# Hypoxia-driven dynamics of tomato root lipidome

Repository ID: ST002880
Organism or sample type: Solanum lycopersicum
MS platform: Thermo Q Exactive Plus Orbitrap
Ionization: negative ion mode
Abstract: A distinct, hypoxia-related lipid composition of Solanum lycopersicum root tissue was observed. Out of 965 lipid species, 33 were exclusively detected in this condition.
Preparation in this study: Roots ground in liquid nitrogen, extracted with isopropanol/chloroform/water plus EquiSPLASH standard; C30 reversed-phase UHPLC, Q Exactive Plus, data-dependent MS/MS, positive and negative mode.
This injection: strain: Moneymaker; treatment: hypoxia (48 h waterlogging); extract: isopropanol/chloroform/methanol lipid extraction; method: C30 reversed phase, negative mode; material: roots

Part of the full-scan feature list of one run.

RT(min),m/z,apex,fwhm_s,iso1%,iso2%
0.06,206.9723,5.1e5,8,-,-
0.06,154.9732,2.4e5,8,-,-
0.17,303.8986,4.8e5,44,24,-
0.18,200.8583,4.4e5,44,-,-
0.18,131.9144,3.6e5,7,-,-
0.23,199.8505,5.9e5,44,-,-
0.23,117.9350,4.9e5,9,-,-
0.23,117.9178,4.3e5,18,-,-
0.23,130.9278,2.3e5,14,-,-
0.23,244.8487,1.3e5,35,-,-
0.23,201.8585,1.1e5,36,-,-
0.23,417.8760,9.9e4,29,37,-
0.24,371.8860,1.2e5,26,35,-
0.26,234.8196,9.5e4,17,-,-
0.28,195.8102,5.1e5,4,-,-
0.28,207.8363,3.6e5,4,-,-
0.28,205.8392,3.6e5,4,-,-
0.28,199.8045,3.4e5,4,-,-
0.28,293.8699,1.6e5,26,-,-
0.28,319.8173,1.4e5,4,-,-
0.28,321.8143,1.4e5,4,-,-
0.28,209.8333,1.2e5,4,-,-
0.28,201.8015,7.8e4,5,-,-
0.28,150.8885,7.4e4,14,-,-
0.30,116.9314,5.5e4,25,-,-
0.32,258.9009,6.0e5,44,-,-
0.32,115.8792,8.8e4,7,-,-
0.32,144.8661,6.8e4,7,-,-
0.34,131.9144,3.0e5,10,-,-
0.34,145.0495,2.9e5,5,-,-
0.34,259.9008,1.5e5,37,-,-
0.36,144.9799,6.3e4,9,-,-
0.37,198.8638,5.8e4,42,-,-
0.44,117.9178,4.1e5,12,-,-
0.45,115.9151,9.3e4,14,-,-
0.45,115.9601,8.5e4,20,-,-
0.48,130.9278,2.1e5,11,-,-
0.48,115.9159,8.3e4,9,-,-
0.51,160.9345,1.3e5,41,-,-
0.56,197.8074,2.0e5,3,-,-
0.56,195.8103,1.5e5,3,-,-
0.56,199.8045,9.7e4,5,-,-
0.57,113.9249,6.1e5,8,-,-
0.58,144.9790,6.3e4,9,-,-
0.59,100.9246,3.6e5,11,-,-
0.59,115.9159,7.6e4,9,-,-
0.61,112.9977,5.8e4,4,-,-
0.62,145.0495,3.4e5,18,-,-
0.63,131.9145,2.4e5,15,-,-
0.63,119.9230,1.2e5,20,-,-
0.63,112.9801,5.4e4,8,-,-
0.64,115.9153,9.0e4,12,-,-
0.66,174.9255,1.0e5,49,-,-
0.71,144.8664,6.3e4,9,-,-
0.72,188.1003,7.7e4,3,-,-
0.72,115.8796,7.6e4,13,-,-
0.72,294.1795,6.5e4,8,-,-
0.72,112.9978,6.2e4,9,-,-
0.74,332.8267,7.8e4,23,-,-
0.75,194.9293,1.0e5,16,-,-
0.75,148.9380,8.5e4,25,-,-
0.78,343.8523,6.7e4,12,-,-
0.80,148.9178,1.9e5,20,-,-
0.80,341.8574,1.8e5,16,-,-
0.80,196.9213,1.1e5,20,-,-
0.80,194.0352,6.9e4,15,-,-
0.80,193.9307,6.5e4,26,-,-
0.81,117.9178,5.5e5,5,-,-
0.81,117.9350,5.5e5,12,-,-
0.83,165.8935,5.9e5,3,-,-
0.83,130.9278,3.7e5,20,-,-
0.83,183.8972,3.2e5,14,-,-
0.83,260.9164,2.7e5,16,-,-
0.85,163.8394,4.7e5,10,-,-
0.85,165.8364,4.2e5,12,-,-
0.85,623.2405,1.9e5,13,-,-
0.85,173.8683,1.6e5,9,-,-
0.88,314.8617,5.7e5,9,-,-
0.88,385.1145,5.4e5,11,-,-
0.88,330.7539,4.1e5,6,-,-
0.88,390.8811,3.9e5,9,-,-
0.88,199.0244,3.9e5,9,-,-
0.88,340.7368,3.5e5,6,-,-
0.88,350.0983,3.4e5,8,-,-
0.88,382.8491,3.0e5,10,-,-
0.88,282.8240,2.9e5,6,-,-
0.88,438.8107,2.4e5,8,-,-
0.88,164.8385,2.1e5,6,-,-
0.88,176.8886,2.0e5,8,-,-
0.90,342.7337,6.0e5,6,-,-
0.90,344.8204,6.0e5,6,-,-
0.90,421.0911,6.0e5,8,-,-
0.90,324.7629,5.9e5,6,-,-
0.90,112.9457,5.5e5,14,-,-
0.90,332.9223,5.5e5,11,-,-
0.90,348.0541,5.4e5,8,-,-
0.90,424.8340,5.3e5,6,-,-
0.90,112.9884,5.3e5,14,-,-
0.90,256.9030,5.0e5,11,-,-
0.90,362.7915,5.0e5,6,-,-
